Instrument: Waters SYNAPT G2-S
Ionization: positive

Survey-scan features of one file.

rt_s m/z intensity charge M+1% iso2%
730 361.122 7.4e2 - - -
730 338.157 7.2e2 - - -
731 373.135 1.1e3 - - -
732 612.177 8.0e2 - - -
733 515.532 1.2e3 - - -
733 377.092 1.1e3 - - -
733 417.103 9.4e2 1 33 -
733 346.305 8.7e2 - - -
733 258.275 6.1e2 - - -
734 348.321 1.4e3 - - -
734 432.172 9.0e2 - - -
734 528.190 8.2e2 - - -
735 289.067 5.5e3 - - -
736 430.155 3.2e3 - - -
736 305.041 2.0e3 - - -
736 401.129 9.2e2 - - -
736 666.574 6.2e2 - - -
738 361.067 6.4e2 - - -
739 316.077 7.5e2 - - -
740 344.109 1.4e3 - - -
740 289.086 6.7e2 - - -
740 447.128 6.4e2 - - -
741 359.119 8.5e3 1 21 4
741 335.136 6.4e2 - - -
742 419.118 9.0e2 - - -
742 448.127 6.4e2 - - -
744 684.193 3.8e3 - - -
744 345.092 7.0e2 - - -
745 229.047 9.4e2 - - -
745 324.142 7.3e2 - - -
746 222.071 6.3e2 - - -
747 402.092 5.5e3 - - -
748 473.128 1.9e3 1 24 -
748 404.091 1.1e3 - - -
748 501.190 9.1e2 - - -
748 303.083 7.7e2 - - -
748 253.116 6.3e2 - - -
749 304.057 2.0e3 1 20 -
749 457.154 1.6e3 - - -
749 387.121 1.3e3 - - -
750 231.063 5.1e3 - - -
750 376.095 1.9e3 - - -
750 472.165 6.1e2 - - -
751 517.164 7.9e2 - - -
751 104.069 6.2e2 - - -
752 400.135 6.1e2 - - -
752 306.302 6.1e2 - - -
753 375.093 8.0e3 - - -
753 446.128 3.3e3 1 26 -
753 454.154 1.0e3 - - -
753 544.164 8.9e2 1 40 -
753 371.119 8.0e2 - - -
754 431.157 9.7e2 - - -
754 352.121 9.3e2 - - -
755 330.093 1.7e3 - - -
758 278.101 7.1e2 - - -
763 316.085 6.2e2 - - -
764 497.823 8.3e2 - - -
766 351.109 7.3e2 - - -
768 401.129 8.8e2 - - -
772 687.196 9.7e2 - - -
779 232.065 1.0e3 - - -
781 447.135 6.3e2 - - -
784 286.067 6.9e2 - - -
786 318.072 8.0e2 - - -
786 415.146 6.1e2 - - -
787 290.070 9.8e2 - - -
787 454.155 9.0e2 - - -
792 316.080 1.2e3 - - -
792 377.098 6.3e2 - - -
794 311.130 7.1e2 - - -
794 666.575 6.5e2 - - -
798 528.190 6.8e2 - - -
799 414.163 7.4e2 - - -
800 544.165 7.3e2 - - -
800 345.092 6.4e2 - - -
801 544.162 7.8e2 - - -
801 556.433 6.8e2 - - -
802 346.067 1.5e3 - - -
803 228.086 8.3e2 - - -
804 332.056 6.5e2 - - -
806 835.229 8.1e2 - - -
806 318.074 6.7e2 - - -
808 833.214 6.2e2 - - -
810 403.144 9.6e2 - - -
814 387.092 6.6e2 - - -
817 373.135 8.8e2 - - -
817 154.084 7.8e2 - - -
821 512.408 7.0e2 - - -
823 528.193 7.6e2 - - -
824 232.064 6.9e2 - - -
825 470.130 9.1e2 - - -
826 517.166 8.1e2 - - -
829 536.152 7.5e2 - - -
830 332.056 6.7e2 - - -
830 738.614 6.2e2 1 64 -
834 764.628 1.4e3 1 55 18
836 800.236 9.4e2 - - -
836 316.080 6.3e2 - - -
837 837.222 1.2e3 - - -
837 232.062 7.5e2 - - -
838 792.659 9.1e2 1 64 -
838 779.136 8.1e2 - - -
838 689.191 7.9e2 - - -
838 781.137 6.7e2 1 64 -
839 799.236 1.0e3 - - -
839 289.086 7.5e2 - - -
839 801.236 7.3e2 - - -
840 758.210 4.4e4 1 71 59
840 780.140 7.3e2 - - -
843 487.499 2.6e3 - - -
847 832.229 5.7e4 1 78 69
850 749.535 6.1e2 1 54 -
852 356.065 1.3e3 - - -
852 765.509 8.2e2 - - -
852 422.465 7.2e2 - - -
853 516.533 1.5e3 - - -
853 207.029 9.0e2 - - -
854 341.013 2.3e3 - - -
854 283.045 7.0e2 - - -
855 542.557 8.5e2 - - -
856 343.011 7.8e2 - - -
858 281.047 3.3e3 - - -
858 342.013 1.2e3 - - -
858 400.978 7.9e2 - - -
861 504.100 7.1e2 - - -
862 570.588 2.4e3 - - -
862 415.030 1.8e3 - - -
862 324.982 6.3e2 - - -
863 326.961 1.2e3 - - -
863 430.084 7.3e2 - - -
864 780.694 7.1e2 - - -
865 571.591 1.2e3 1 26 -
866 429.083 1.5e3 - - -
866 221.081 9.5e2 - - -
866 806.709 7.3e2 1 63 -
867 822.747 8.3e2 - - -
868 794.711 1.1e3 - - -
868 801.625 6.6e2 - - -
869 799.665 7.3e2 - - -
870 522.589 2.0e3 1 47 -
871 681.566 8.0e2 - - -
871 401.209 7.4e2 - - -
873 808.726 1.5e3 1 49 -
873 782.711 1.1e3 - - -
873 841.653 8.7e2 1 58 -
873 803.639 8.7e2 1 42 -
873 692.591 7.3e2 - - -
873 815.696 7.3e2 - - -
873 813.684 6.3e2 1 42 -
874 355.064 3.5e3 - - -
874 829.652 1.1e3 1 65 -
874 815.637 1.0e3 1 59 -
874 821.729 7.9e2 - - -
874 846.747 7.3e2 1 55 -
874 827.695 7.1e2 - - -
874 768.694 7.1e2 - - -
874 651.556 6.9e2 - - -
874 838.775 6.4e2 1 53 -
875 824.755 1.5e3 - - -
875 822.741 1.5e3 - - -
875 666.573 1.5e3 - - -
875 810.742 1.4e3 1 58 -
875 834.742 9.8e2 1 74 -
875 357.062 9.0e2 - - -
875 523.591 8.1e2 - - -
875 268.975 7.9e2 - - -
875 551.494 7.0e2 - - -
876 789.621 6.0e2 - - -
878 817.652 1.6e3 1 44 24
878 843.670 1.6e3 - - -
878 836.758 1.4e3 1 46 45
878 831.669 1.4e3 1 47 -
878 820.725 1.4e3 - - -
878 503.099 1.1e3 - - -
878 825.760 7.9e2 - - -
880 848.756 1.2e3 1 59 -
880 829.656 1.2e3 - - -
881 796.727 1.2e3 1 61 -
881 282.047 1.2e3 - - -
882 845.682 1.3e3 - - -
882 689.190 8.4e2 - - -
883 416.030 7.8e2 - - -
883 551.497 7.7e2 - - -
883 830.661 6.6e2 - - -
883 832.678 6.3e2 - - -
884 844.672 7.5e2 - - -
885 550.620 1.7e4 1 42 -
885 691.587 1.7e3 - - -
885 266.995 1.2e3 - - -
885 823.746 1.1e3 - - -
887 651.557 6.4e2 - - -
889 552.627 1.7e3 - - -
889 831.674 8.4e2 - - -
889 808.729 7.4e2 - - -
890 665.572 3.7e3 1 43 -
890 681.567 7.3e2 - - -
890 792.658 6.9e2 - - -
890 333.054 6.2e2 - - -
893 846.689 6.8e2 1 54 -
